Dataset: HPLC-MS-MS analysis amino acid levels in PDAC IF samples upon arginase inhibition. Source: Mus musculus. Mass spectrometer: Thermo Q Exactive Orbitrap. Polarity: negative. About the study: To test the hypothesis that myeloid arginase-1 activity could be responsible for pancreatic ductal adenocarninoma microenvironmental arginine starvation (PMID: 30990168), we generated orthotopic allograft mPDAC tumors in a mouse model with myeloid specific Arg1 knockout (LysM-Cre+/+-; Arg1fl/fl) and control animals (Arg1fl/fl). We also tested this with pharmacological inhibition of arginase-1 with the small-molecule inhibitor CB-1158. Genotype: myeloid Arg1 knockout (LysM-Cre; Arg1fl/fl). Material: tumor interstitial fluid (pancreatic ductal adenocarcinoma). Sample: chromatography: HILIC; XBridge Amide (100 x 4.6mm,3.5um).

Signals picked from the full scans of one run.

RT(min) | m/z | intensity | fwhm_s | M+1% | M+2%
7.90 | 262.070 | 2.4e5 | 8 | - | -
7.90 | 288.071 | 2.1e5 | 10 | - | -
7.90 | 365.121 | 2.1e5 | 7 | - | -
7.90 | 208.119 | 1.9e5 | 21 | - | -
7.90 | 172.958 | 1.1e5 | 30 | - | -
7.90 | 116.105 | 9.9e4 | 7 | - | -
7.90 | 326.110 | 9.2e4 | 13 | - | -
7.90 | 138.988 | 8.4e4 | 13 | - | -
7.90 | 276.055 | 7.4e4 | 6 | - | -
7.90 | 198.090 | 6.7e4 | 7 | - | -
7.90 | 370.158 | 6.7e4 | 6 | - | -
7.90 | 157.025 | 5.9e4 | 7 | - | -
7.90 | 128.019 | 5.2e4 | 8 | - | -
7.90 | 157.087 | 5.2e4 | 47 | - | -
7.92 | 187.098 | 6.7e5 | 11 | 12 | -
7.92 | 217.030 | 5.1e5 | 9 | - | -
7.92 | 198.075 | 3.3e5 | 9 | - | -
7.92 | 214.049 | 2.7e5 | 9 | - | -
7.92 | 227.059 | 2.2e5 | 10 | - | -
7.92 | 274.051 | 2.2e5 | 7 | - | -
7.92 | 192.034 | 1.2e5 | 13 | - | -
7.92 | 236.078 | 1.1e5 | 7 | - | -
7.92 | 220.062 | 9.1e4 | 9 | - | -
7.92 | 286.082 | 7.6e4 | 7 | - | -
7.92 | 126.031 | 6.4e4 | 22 | - | -
7.92 | 242.052 | 6.0e4 | 6 | - | -
7.92 | 172.070 | 6.0e4 | 10 | - | -
7.92 | 192.098 | 5.1e4 | 9 | - | -
7.92 | 353.215 | 4.5e4 | 6 | - | -
7.92 | 116.085 | 4.3e4 | 10 | - | -
7.92 | 226.071 | 3.9e4 | 7 | - | -
7.92 | 126.056 | 3.7e4 | 7 | - | -
7.94 | 361.093 | 4.2e5 | 7 | - | -
7.94 | 352.122 | 2.3e5 | 14 | - | -
7.94 | 269.088 | 2.2e5 | 11 | - | -
7.94 | 181.966 | 1.6e5 | 6 | - | -
7.94 | 197.940 | 1.5e5 | 9 | - | -
7.94 | 196.073 | 1.3e5 | 9 | - | -
7.94 | 204.088 | 1.3e5 | 10 | - | -
7.94 | 135.032 | 1.2e5 | 13 | - | -
7.94 | 212.060 | 1.1e5 | 7 | - | -
7.94 | 343.037 | 7.4e4 | 6 | - | -
7.94 | 236.021 | 7.0e4 | 14 | - | -
7.94 | 136.991 | 6.8e4 | 13 | - | -
7.94 | 218.006 | 5.8e4 | 31 | - | -
7.94 | 88.013 | 4.4e4 | 10 | - | -
7.97 | 89.002 | 6.8e5 | 16 | - | -
7.97 | 88.849 | 5.6e5 | 16 | - | -
7.97 | 123.719 | 5.0e5 | 6 | - | -
7.97 | 89.200 | 2.6e5 | 7 | - | -
7.97 | 124.295 | 2.5e5 | 11 | - | -
7.97 | 89.053 | 2.1e5 | 4 | - | -
7.97 | 297.973 | 2.0e5 | 9 | - | -
7.97 | 132.030 | 8.8e4 | 17 | - | -
7.97 | 285.083 | 7.9e4 | 17 | - | -
7.97 | 251.995 | 6.7e4 | 14 | - | -
7.97 | 218.073 | 6.6e4 | 6 | - | -
7.97 | 199.937 | 4.6e4 | 19 | - | -
7.99 | 89.048 | 6.3e5 | 16 | - | -
7.99 | 117.069 | 1.9e5 | 11 | - | -
7.99 | 173.057 | 1.4e5 | 10 | - | -
7.99 | 193.072 | 1.3e5 | 13 | - | -
7.99 | 134.028 | 9.3e4 | 10 | - | -
7.99 | 166.029 | 8.9e4 | 11 | - | -
7.99 | 227.202 | 4.5e4 | 8 | - | -
7.99 | 86.025 | 3.7e4 | 11 | - | -
8.02 | 123.366 | 1.9e5 | 8 | - | -
8.02 | 116.203 | 1.4e5 | 10 | - | -
8.02 | 88.634 | 1.2e5 | 31 | - | -
8.02 | 120.079 | 8.7e4 | 14 | - | -
8.02 | 81.953 | 8.1e4 | 8 | - | -
8.02 | 250.020 | 6.9e4 | 10 | - | -
8.02 | 63.962 | 4.2e4 | 10 | - | -
8.04 | 116.075 | 5.3e5 | 10 | - | -
8.04 | 181.029 | 1.9e5 | 8 | - | -
8.04 | 134.895 | 1.3e5 | 10 | - | -
8.04 | 281.996 | 1.2e5 | 14 | - | -
8.04 | 163.025 | 1.2e5 | 24 | - | -
8.04 | 168.981 | 8.9e4 | 7 | - | -
8.04 | 128.007 | 5.8e4 | 14 | - | -
8.04 | 396.019 | 4.9e4 | 10 | - | -
8.04 | 254.034 | 4.8e4 | 10 | - | -
8.06 | 221.984 | 6.3e5 | 16 | - | -
8.06 | 334.082 | 4.2e5 | 11 | - | -
8.06 | 173.082 | 3.3e5 | 10 | - | -
8.06 | 253.093 | 2.4e5 | 13 | - | -
8.06 | 106.981 | 1.4e5 | 11 | - | -
8.06 | 124.653 | 1.2e5 | 13 | - | -
8.06 | 499.051 | 1.2e5 | 10 | - | -
8.06 | 374.037 | 1.2e5 | 10 | - | -
8.06 | 171.066 | 9.6e4 | 28 | - | -
8.06 | 259.130 | 8.4e4 | 13 | - | -
8.06 | 133.014 | 8.1e4 | 23 | - | -
8.06 | 191.995 | 7.7e4 | 14 | - | -
8.06 | 223.982 | 6.8e4 | 13 | - | -
8.06 | 145.087 | 5.1e4 | 31 | - | -
8.06 | 183.963 | 3.7e4 | 9 | - | -
8.08 | 119.976 | 2.2e5 | 10 | - | -
8.08 | 174.041 | 1.6e5 | 8 | - | -
8.08 | 288.975 | 1.3e5 | 14 | - | -
